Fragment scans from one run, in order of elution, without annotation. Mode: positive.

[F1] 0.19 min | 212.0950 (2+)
212.0952 100
168.0690 1
123.0116 3
121.9977 1
121.9790 2
121.9572 2
90.0920 4
88.0763 2
78.0904 1
78.0761 1
78.0671 1
78.0552 2
72.0815 3
58.0661 4

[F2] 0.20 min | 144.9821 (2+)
144.9824 30
122.0244 6
121.9967 14
121.9789 25
121.9666 100
121.9561 19
121.9340 6
78.0899 10
78.0849 7
78.0756 13
78.0665 18
78.0552 20
78.0434 8
62.9299 56

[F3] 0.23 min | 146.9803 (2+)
146.9805 16
123.9648 100
121.9997 27
121.9802 33
121.9559 24
108.3575 10
78.0896 10
78.0802 24
78.0743 13
78.0698 10
78.0648 10
78.0578 21
78.0454 11
64.9281 44

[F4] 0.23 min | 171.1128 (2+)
171.1130 100
125.1075 85
122.0061 17
121.9940 9
121.9859 17
121.9753 15
121.9616 13
89.0716 35
78.0871 10
78.0785 20
78.0680 18
78.0555 19
72.0452 41
55.0551 11

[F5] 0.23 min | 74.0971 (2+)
78.1135 2
78.0995 2
78.0899 3
78.0851 2
78.0762 9
78.0704 2
78.0676 7
78.0562 9
78.0507 4
78.0447 4
78.0400 2
74.0972 100
57.0455 2
56.0504 7

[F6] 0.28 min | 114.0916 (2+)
121.9962 8
121.9826 15
121.9726 5
121.9525 8
114.0917 100
96.0813 6
79.0551 11
78.0897 7
78.0771 13
78.0697 5
78.0644 8
78.0545 12
78.0446 6
69.0706 8

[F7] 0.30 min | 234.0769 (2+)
234.0770 95
213.5644 5
144.9931 100
122.0228 5
122.0065 8
121.9958 6
121.9796 15
121.9555 12
112.0738 19
78.0902 6
78.0761 7
78.0670 9
78.0559 12
78.0444 4

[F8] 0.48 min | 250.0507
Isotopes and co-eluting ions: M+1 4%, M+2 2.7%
250.0506 100
160.9665 77
122.0227 27
121.9971 54
121.9885 28
121.9813 71
121.9707 24
121.9599 43
121.9494 29
78.0869 25
78.0788 62
78.0733 44
78.0651 74
78.0537 66

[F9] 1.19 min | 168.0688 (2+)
168.0689 100
123.0114 10
122.0007 15
121.9902 14
121.9751 18
121.9550 17
78.0873 6
78.0805 10
78.0749 7
78.0703 10
78.0683 11
78.0622 11
78.0531 12
78.0435 7

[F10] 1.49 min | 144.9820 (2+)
144.9823 11
126.3786 4
126.3690 6
122.0281 4
121.9965 13
121.9663 100
121.9574 13
108.3464 5
78.0806 8
78.0747 10
78.0689 7
78.0637 5
78.0552 17
62.9299 53

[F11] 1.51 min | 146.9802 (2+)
123.9646 100
122.0249 11
122.0080 17
121.9971 16
121.9783 42
121.9560 30
108.8629 11
78.0899 15
78.0813 19
78.0754 21
78.0664 31
78.0546 30
78.0421 13
64.9279 47

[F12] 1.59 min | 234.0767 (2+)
234.0771 94
163.0033 4
144.9931 100
122.0051 6
121.9875 5
121.9767 9
121.9545 5
112.0736 21
108.8449 3
78.0830 3
78.0781 7
78.0691 5
78.0580 5

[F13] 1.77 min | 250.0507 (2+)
250.0513 100
213.1928 32
160.9671 65
122.0215 21
122.0015 65
121.9841 46
121.9731 24
121.9600 56
121.9358 28
78.0861 22
78.0764 55
78.0668 55
78.0542 49
78.0424 21

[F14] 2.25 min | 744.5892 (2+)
744.5889 39
184.0734 100
125.0000 19
98.9847 10
86.0971 23
71.0737 6
60.0816 4

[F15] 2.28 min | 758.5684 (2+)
758.5693 46
184.0733 100
125.0000 22
98.9847 12
86.0971 25
71.0737 7
60.0816 4

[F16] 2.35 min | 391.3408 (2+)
391.3415 12
167.0914 12
167.0340 20
149.0808 17
149.0235 100
133.0860 7
131.0704 16
121.0287 10
115.0757 6
85.1019 11
75.0449 29
71.0863 28
57.0707 22
57.0343 20

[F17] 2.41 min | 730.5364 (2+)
730.5383 37
184.0733 100
125.0000 19
98.9847 10
86.0971 23
71.0737 7
60.0816 4

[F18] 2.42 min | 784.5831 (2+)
784.5837 37
184.0733 100
125.0000 19
98.9847 11
86.0971 22
71.0737 7
60.0816 4

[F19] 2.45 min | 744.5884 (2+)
744.5887 37
184.0734 100
125.0001 19
98.9847 10
86.0971 24
71.0738 7
60.0816 4

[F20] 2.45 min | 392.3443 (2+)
392.3446 42
167.0916 33
167.0338 20
150.0267 51
149.0809 55
149.0234 97
133.0860 22
131.0704 45
115.0758 21
85.1019 30
75.0448 100
71.0863 62
57.0707 61
57.0343 75

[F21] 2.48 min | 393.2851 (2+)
376.2593 100
121.9841 3
75.0448 4
57.0707 13
57.0344 3

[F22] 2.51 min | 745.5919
745.5917 44
185.0768 15
184.0733 100
125.0000 19
98.9846 12
87.1003 3
86.0970 22
71.0737 7
60.0816 4

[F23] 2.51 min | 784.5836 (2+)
784.5836 37
184.0733 100
125.0000 19
98.9847 11
86.0971 22
71.0737 7
60.0816 4

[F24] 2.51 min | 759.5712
759.5721 45
185.0768 14
184.0733 100
125.0000 21
98.9846 13
86.0971 23
71.0737 6
60.0816 4

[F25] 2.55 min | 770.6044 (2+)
770.6040 41
184.0733 100
125.0000 21
98.9846 12
86.0971 24
71.0737 7
60.0816 4

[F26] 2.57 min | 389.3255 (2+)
389.3276 37
167.0915 100
149.0811 56
131.0705 64
122.0013 30
121.9761 29
121.9572 31
111.1172 33
97.1017 54
83.0863 51
75.0448 89
69.0706 53
57.0344 63
55.0550 48

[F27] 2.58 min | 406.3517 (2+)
389.3269 73
301.5189 71
122.0203 47
122.0004 92
121.9893 62
121.9816 100
121.9562 93
78.0838 48
78.0797 67
78.0735 82
78.0566 74
78.0435 47
75.0451 60
57.0345 55

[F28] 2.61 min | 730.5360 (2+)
730.5387 44
184.0734 100
125.0000 19
98.9847 10
86.0971 22
71.0737 6
60.0816 4

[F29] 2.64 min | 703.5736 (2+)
703.5751 30
184.0734 100
125.0001 18
98.9847 10
86.0971 21
71.0737 6
60.0817 3

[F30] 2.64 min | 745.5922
745.5922 44
185.0768 14
184.0734 100
125.0000 21
98.9847 12
87.1003 3
86.0971 23
71.0737 7
60.0816 4

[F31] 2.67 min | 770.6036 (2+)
770.6041 42
184.0734 100
125.0001 19
104.1075 3
98.9847 10
86.0971 23
71.0737 6
60.0816 3

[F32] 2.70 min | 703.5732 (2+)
703.5746 30
184.0733 100
125.0000 21
98.9846 11
86.0971 22
71.0737 5
60.0817 4

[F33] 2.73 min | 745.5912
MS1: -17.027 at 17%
745.5924 50
185.0769 13
184.0734 100
125.0001 21
98.9847 11
87.1002 3
86.0971 23
71.0738 7
60.0816 4

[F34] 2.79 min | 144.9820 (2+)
144.9829 9
122.0047 15
121.9934 10
121.9777 36
121.9667 100
121.9564 25
78.0895 8
78.0769 24
78.0682 12
78.0628 13
78.0571 9
78.0517 18
78.0418 8
62.9299 52

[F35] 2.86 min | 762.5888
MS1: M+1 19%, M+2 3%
762.5919 54
186.0777 8
185.0768 21
184.0734 100
125.0000 21
98.9847 13
87.1003 5
86.0971 25
71.0737 8
60.0816 4

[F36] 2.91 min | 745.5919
745.5923 48
185.0770 15
184.0734 100
125.0001 21
98.9847 11
87.1003 3
86.0971 22
71.0738 7
60.0816 3

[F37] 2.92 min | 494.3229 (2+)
494.3232 100
476.3112 7
184.0734 96
125.0001 19
122.0031 8
121.9780 8
121.9585 7
104.1075 54
98.9849 9
86.0970 29
78.0782 8
78.0562 8
71.0736 10
60.0816 9

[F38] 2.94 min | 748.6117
748.6133 51
186.0777 6
185.0770 16
184.0734 100
125.0001 20
121.9814 3
104.1076 3
98.9847 13
87.1002 4
86.0971 23
71.0737 7
60.0816 5

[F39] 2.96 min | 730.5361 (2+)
730.5406 46
210.2313 3
184.0734 100
125.0001 19
121.9849 4
98.9847 9
86.0971 22
71.0738 7

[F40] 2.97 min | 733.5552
733.5573 48
185.0768 14
184.0734 100
125.0000 20
98.9847 11
86.0971 22
71.0737 6
60.0816 4

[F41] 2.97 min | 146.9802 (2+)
125.9749 20
123.9645 100
122.0111 25
122.0005 50
121.9838 67
121.9719 20
121.9614 52
78.0797 64
78.0707 36
78.0647 28
78.0633 30
78.0593 32
78.0533 35
64.9280 53

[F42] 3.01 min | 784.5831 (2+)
784.5839 40
184.0734 100
125.0000 18
98.9847 10
86.0971 24
71.0737 7
60.0816 3

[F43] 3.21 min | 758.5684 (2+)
758.5699 36
184.0735 100
125.0001 19
98.9847 10
86.0971 23
71.0738 6
60.0816 4

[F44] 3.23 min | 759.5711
759.5723 42
185.0769 14
184.0734 100
125.0000 20
98.9847 12
87.1004 3
86.0971 23
71.0737 7
60.0816 4

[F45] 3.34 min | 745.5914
745.5928 47
185.0769 14
184.0735 100
125.0001 20
98.9848 11
86.0971 22
71.0737 7

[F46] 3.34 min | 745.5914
745.5930 47
185.0768 13
184.0733 100
125.0001 21
98.9847 13
86.0971 21
71.0737 6
60.0815 4

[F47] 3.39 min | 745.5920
745.5922 52
185.0769 14
184.0734 100
125.0001 21
98.9846 11
87.1004 3
86.0971 23
71.0738 7
60.0816 4

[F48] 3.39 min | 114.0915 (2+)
122.0172 6
122.0057 12
121.9867 15
121.9621 16
114.0918 100
97.0653 5
96.0812 9
79.0552 14
78.0859 8
78.0798 11
78.0756 8
78.0699 11
78.0575 13
69.0707 10

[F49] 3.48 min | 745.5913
745.5920 45
185.0769 15
184.0734 100
125.0000 19
98.9847 12
87.1003 3
86.0971 22
71.0737 6
60.0816 4

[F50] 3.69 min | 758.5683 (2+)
758.5701 41
184.0734 100
125.0001 20
98.9847 11
86.0971 24
71.0737 7
60.0816 4

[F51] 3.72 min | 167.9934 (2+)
167.9937 100
136.0220 6
135.0138 15
124.0217 5
122.0075 4
121.9960 3
121.9876 3
121.9763 4
121.9626 6
109.0111 5
92.0501 4
78.0795 6
78.0685 5
78.0562 6

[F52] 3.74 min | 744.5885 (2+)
744.5892 41
184.0733 100
125.0000 20
98.9847 10
86.0971 24
71.0737 6
60.0816 4

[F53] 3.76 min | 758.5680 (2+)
758.5701 40
184.0733 100
125.0000 19
98.9847 10
86.0971 22
71.0737 7
60.0816 4

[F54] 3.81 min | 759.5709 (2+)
759.5729 47
185.0769 14
184.0734 100
125.0001 21
98.9847 12
86.0971 23
71.0737 7
60.0816 4

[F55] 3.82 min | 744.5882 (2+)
744.5892 44
184.0734 100
125.0000 20
98.9847 10
86.0971 22
71.0737 6
60.0816 3

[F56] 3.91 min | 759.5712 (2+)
759.5734 46
185.0769 14
184.0734 100
125.0001 24
98.9847 14
87.1005 3
86.0971 24
71.0738 7
60.0817 4

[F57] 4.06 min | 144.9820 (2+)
144.9822 6
122.0057 12
121.9890 10
121.9783 21
121.9665 100
121.9568 18
121.9357 6
109.2121 6
93.7867 6
78.0784 16
78.0703 9
78.0647 12
78.0536 14
62.9298 48

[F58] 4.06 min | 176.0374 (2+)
176.0379 100
148.0432 28
130.0323 75
122.0086 29
121.9810 61
121.9596 41
112.0224 28
105.0012 26
86.0064 36
84.0451 55
78.0819 31
78.0677 39
78.0574 36
58.9959 43

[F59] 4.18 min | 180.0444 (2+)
180.0444 100
133.0360 80
121.9998 44
121.9854 24
121.9744 41
121.9544 42
115.0255 34
89.0101 34
86.0455 62
78.0882 20
78.0811 31
78.0678 45
78.0578 38
61.0025 26

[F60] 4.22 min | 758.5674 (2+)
758.5701 40
184.0733 100
125.0000 20
98.9846 11
86.0970 23
71.0737 6
60.0815 3

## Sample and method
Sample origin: Mus musculus
Acquired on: Thermo Q Exactive HF hybrid Orbitrap
This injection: material: cultured cells; treatment: DON (6-diazo-5-oxo-L-norleucine); chromatography: HILIC; SeQuant ZIC- pHILIC (150 x 2.1mm, 5um)
Dataset: Targeting Pancreatic Cancer Metabolic Dependencies through Glutamine Antagonism.
